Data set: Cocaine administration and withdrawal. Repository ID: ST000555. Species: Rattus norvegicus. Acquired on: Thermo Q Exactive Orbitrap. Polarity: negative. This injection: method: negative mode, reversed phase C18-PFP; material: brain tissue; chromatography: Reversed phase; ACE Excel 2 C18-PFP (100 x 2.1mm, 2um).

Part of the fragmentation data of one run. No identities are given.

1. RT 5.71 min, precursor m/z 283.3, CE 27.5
mz,intensity
83.0,9
135.0,16
174.0,30
184.2,7
187.1,11
189.2,11
199.1,9
203.3,8
207.3,9
239.2,13
264.2,12
265.2,100
266.3,24
283.3,90

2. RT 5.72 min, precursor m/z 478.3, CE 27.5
mz,intensity
281.2,100

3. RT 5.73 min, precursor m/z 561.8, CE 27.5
mz,intensity
195.9,4
256.1,15
310.5,8
336.4,5
338.5,13
341.3,11
427.4,39
428.4,100
429.4,35
430.4,9
499.5,6
530.5,4
532.7,75
544.1,9

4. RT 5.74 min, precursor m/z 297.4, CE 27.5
mz,intensity
171.0,5
182.9,11
184.0,6
213.2,4
233.2,4
237.1,6
249.2,9
255.1,14
268.5,5
279.2,100
280.4,28
281.1,9
295.1,8
297.3,26

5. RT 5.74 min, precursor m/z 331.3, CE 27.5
mz,intensity
313.3,100
314.4,18
331.3,4

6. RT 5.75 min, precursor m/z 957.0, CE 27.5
mz,intensity
281.3,10
478.4,100

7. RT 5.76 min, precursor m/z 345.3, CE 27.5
mz,intensity
313.4,100
314.3,15
331.3,3

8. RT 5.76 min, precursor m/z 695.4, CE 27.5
mz,intensity
233.3,2
257.0,6
277.2,63
278.3,7
320.3,8
348.1,2
392.2,8
393.3,3
417.3,100
418.3,15
435.3,6
477.2,8
647.7,2
648.8,2

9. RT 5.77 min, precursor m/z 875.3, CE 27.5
mz,intensity
728.7,12
741.7,100
742.6,56
743.7,24
754.6,3

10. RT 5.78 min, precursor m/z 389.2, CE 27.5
mz,intensity
271.3,3
297.1,100
315.1,82

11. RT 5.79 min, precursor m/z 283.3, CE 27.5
mz,intensity
82.9,11
109.0,8
135.0,12
159.1,7
163.1,8
173.3,9
174.0,68
175.0,7
187.1,24
189.2,10
199.0,32
263.2,9
265.1,100
266.2,18

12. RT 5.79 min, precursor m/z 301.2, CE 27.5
mz,intensity
203.2,6
227.0,2
257.2,100
283.2,4

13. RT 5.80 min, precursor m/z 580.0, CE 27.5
mz,intensity
309.3,2
355.4,4
396.4,2
433.3,100
459.3,8
518.2,5
532.6,8

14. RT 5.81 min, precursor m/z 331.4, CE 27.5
mz,intensity
313.3,100
314.3,25
331.3,5

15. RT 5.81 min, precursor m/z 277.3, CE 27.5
mz,intensity
179.0,4
205.3,2
233.1,100
234.3,4
257.3,3
259.2,31
260.3,2
275.2,4

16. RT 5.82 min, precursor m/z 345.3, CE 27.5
mz,intensity
313.3,100
314.3,22
331.3,5

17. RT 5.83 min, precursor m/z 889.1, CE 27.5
mz,intensity
740.5,100
741.6,39
755.8,5
766.6,23
767.6,51
768.5,8
810.8,5
811.6,6
825.7,13
826.6,23
828.7,4
830.0,5
843.7,7
852.6,7

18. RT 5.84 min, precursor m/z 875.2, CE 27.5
mz,intensity
728.7,8
741.7,100
742.7,52
743.7,23

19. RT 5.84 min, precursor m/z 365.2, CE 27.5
mz,intensity
273.2,100
291.2,40

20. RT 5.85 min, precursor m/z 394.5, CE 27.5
mz,intensity
301.2,48
313.2,40
333.5,50
336.2,30
338.2,93
349.4,37
350.5,68
351.3,66
354.3,56
366.4,57
367.5,38
376.4,100
377.5,70
378.4,32

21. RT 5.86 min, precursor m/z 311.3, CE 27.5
mz,intensity
183.0,72
184.0,23
197.0,6
199.3,3
213.1,4
247.2,7
252.8,6
267.2,15
273.2,3
279.3,3
293.2,100
294.2,17
296.2,7
311.2,27

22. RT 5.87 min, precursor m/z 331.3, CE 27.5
mz,intensity
313.3,100
314.3,24
331.3,5

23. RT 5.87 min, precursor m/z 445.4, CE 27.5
mz,intensity
191.0,10
295.3,4
313.3,100
314.3,23
331.3,4
415.3,34
416.5,11
427.4,13
428.4,5

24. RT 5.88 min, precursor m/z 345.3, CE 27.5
mz,intensity
313.3,100
314.2,16
331.2,4

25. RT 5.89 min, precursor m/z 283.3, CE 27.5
mz,intensity
82.9,6
158.9,6
161.1,6
174.1,28
187.2,5
199.5,7
211.1,8
227.4,7
239.4,6
255.4,5
264.4,30
265.2,86
266.2,16
283.2,100

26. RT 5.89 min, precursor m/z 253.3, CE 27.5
mz,intensity
111.0,1
182.9,1
198.2,1
209.0,4
217.4,2
218.2,1
225.2,1
228.8,1
233.3,2
235.2,23
236.3,3
253.3,100

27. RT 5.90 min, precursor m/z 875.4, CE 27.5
mz,intensity
712.4,3
728.6,12
741.6,100
742.7,58
743.8,24
754.7,2

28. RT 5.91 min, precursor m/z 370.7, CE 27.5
mz,intensity
227.2,24
253.2,18
255.2,12
311.2,23
312.3,81
313.2,40
326.3,44
327.2,40
350.3,18
351.3,31
352.4,59
353.3,100
354.4,91
355.3,27

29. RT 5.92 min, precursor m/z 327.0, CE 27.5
mz,intensity
182.9,22
183.9,19
185.0,6
191.1,8
198.1,8
243.4,8
281.3,36
283.2,93
291.2,14
294.3,9
295.2,20
296.3,8
309.4,100
310.3,12

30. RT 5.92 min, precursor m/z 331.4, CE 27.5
mz,intensity
313.3,100
314.3,19
331.3,4

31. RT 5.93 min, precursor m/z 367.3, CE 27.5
mz,intensity
254.1,3
308.2,2
310.1,100
311.2,17
325.3,10
326.2,4
335.2,2
349.3,8
351.2,16
353.2,22

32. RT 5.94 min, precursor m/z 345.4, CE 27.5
mz,intensity
313.3,100
314.3,21
331.3,5

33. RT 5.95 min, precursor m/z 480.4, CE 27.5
mz,intensity
408.5,11
409.4,100
410.4,2
421.3,3
423.5,10
424.4,64
425.3,12
437.3,3

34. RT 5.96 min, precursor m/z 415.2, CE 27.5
mz,intensity
281.2,2
297.3,12
323.2,100
341.2,98
371.1,18
397.3,2

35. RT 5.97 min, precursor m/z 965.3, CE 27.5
mz,intensity
534.4,25
743.3,17
877.2,29
893.5,18
911.3,36
912.3,21
925.2,30
934.7,29
935.6,16
944.1,16
947.0,18
947.8,26
956.0,100
956.7,86

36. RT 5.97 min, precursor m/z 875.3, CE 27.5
mz,intensity
728.6,9
741.7,100
742.7,66
743.7,23

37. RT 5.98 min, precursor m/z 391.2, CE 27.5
mz,intensity
299.2,100
317.2,44

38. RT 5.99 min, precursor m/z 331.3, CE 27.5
mz,intensity
313.3,100
314.3,22
331.3,4

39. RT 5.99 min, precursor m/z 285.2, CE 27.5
mz,intensity
83.0,5
123.0,5
149.0,4
159.1,8
161.1,8
174.0,79
175.1,6
189.2,12
200.7,4
201.3,16
255.4,4
265.2,9
267.2,100
268.2,14

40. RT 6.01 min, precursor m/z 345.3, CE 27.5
mz,intensity
313.3,100
314.3,17
331.3,4

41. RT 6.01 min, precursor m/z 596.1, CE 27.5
mz,intensity
283.2,4
329.4,2
435.3,100
461.4,2
463.4,23
464.5,7
505.3,25
506.4,8
564.8,2
577.4,2
578.8,4

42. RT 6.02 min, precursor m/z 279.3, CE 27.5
mz,intensity
234.2,3
259.3,4
261.2,100
262.2,24
279.1,3

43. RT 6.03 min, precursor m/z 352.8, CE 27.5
mz,intensity
279.2,15
293.3,10
295.0,36
309.2,14
310.0,10
320.4,22
323.4,25
325.3,30
335.5,38
336.2,100
337.4,79
338.3,21
347.2,28
351.2,37

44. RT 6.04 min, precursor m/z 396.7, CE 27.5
mz,intensity
279.3,14
287.0,11
335.3,12
339.3,9
351.2,43
352.3,16
355.3,11
365.1,17
366.3,10
367.4,21
368.5,30
369.3,100
377.4,13
379.3,8

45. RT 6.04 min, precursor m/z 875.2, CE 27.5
mz,intensity
728.7,5
741.7,100
742.7,51
743.7,23

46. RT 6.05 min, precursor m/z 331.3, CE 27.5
mz,intensity
313.3,100
314.3,16
331.3,3

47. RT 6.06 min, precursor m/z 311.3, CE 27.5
mz,intensity
182.9,100
184.0,27
197.0,14
198.0,11
225.9,7
247.0,5
266.6,5
279.2,9
281.0,5
292.2,6
293.1,66
294.3,17
295.4,5
311.2,33

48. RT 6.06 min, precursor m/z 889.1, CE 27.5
mz,intensity
311.2,6
708.6,9
726.5,11
740.7,100
741.7,51
755.5,6
767.1,40
767.8,43
768.7,12
811.4,12
825.6,22
826.6,33
837.6,6
852.7,8

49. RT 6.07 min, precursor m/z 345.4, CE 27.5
mz,intensity
313.3,100
314.3,24
331.3,5

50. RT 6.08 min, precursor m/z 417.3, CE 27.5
mz,intensity
325.3,44
343.2,100

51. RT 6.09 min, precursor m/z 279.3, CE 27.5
mz,intensity
233.5,4
234.3,8
235.1,3
243.3,5
247.1,3
259.3,3
261.3,100
262.2,12

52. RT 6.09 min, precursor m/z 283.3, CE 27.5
mz,intensity
83.0,23
109.0,11
135.0,46
159.0,21
163.1,17
174.0,100
187.1,47
189.1,21
199.0,36
200.2,10
255.2,10
263.3,11
265.2,90
283.4,25

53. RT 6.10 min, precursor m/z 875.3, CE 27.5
mz,intensity
712.5,3
728.7,31
741.7,100
742.7,52
743.8,20
754.6,3
813.7,3

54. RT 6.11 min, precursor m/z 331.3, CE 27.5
mz,intensity
313.3,100
314.3,24
331.3,5

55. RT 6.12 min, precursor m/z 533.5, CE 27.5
mz,intensity
253.2,100
254.3,9
279.2,8
297.3,43
298.3,5

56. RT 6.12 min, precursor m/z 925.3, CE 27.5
mz,intensity
487.2,11
488.3,3
494.4,4
663.2,47
664.3,10
837.0,90
837.7,100
863.6,6
864.6,5
894.4,3
895.1,2
903.6,10
904.6,3

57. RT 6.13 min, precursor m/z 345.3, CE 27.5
mz,intensity
313.3,100
314.3,18
331.3,4

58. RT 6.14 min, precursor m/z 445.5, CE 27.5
mz,intensity
191.1,9
295.3,4
313.3,100
314.3,22
331.3,4
415.4,36
416.3,9
427.3,12
428.5,5

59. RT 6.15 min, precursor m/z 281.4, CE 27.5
mz,intensity
97.0,11
166.0,5
183.1,7
199.0,8
236.8,10
239.3,6
248.2,7
249.1,9
253.1,13
261.3,6
262.2,37
263.3,100
264.3,10
281.2,45

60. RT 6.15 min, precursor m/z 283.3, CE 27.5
mz,intensity
83.0,16
109.0,21
135.2,33
149.1,7
159.0,14
161.1,13
163.1,7
174.1,98
175.0,9
187.1,35
189.2,19
199.1,41
265.2,100
283.3,21
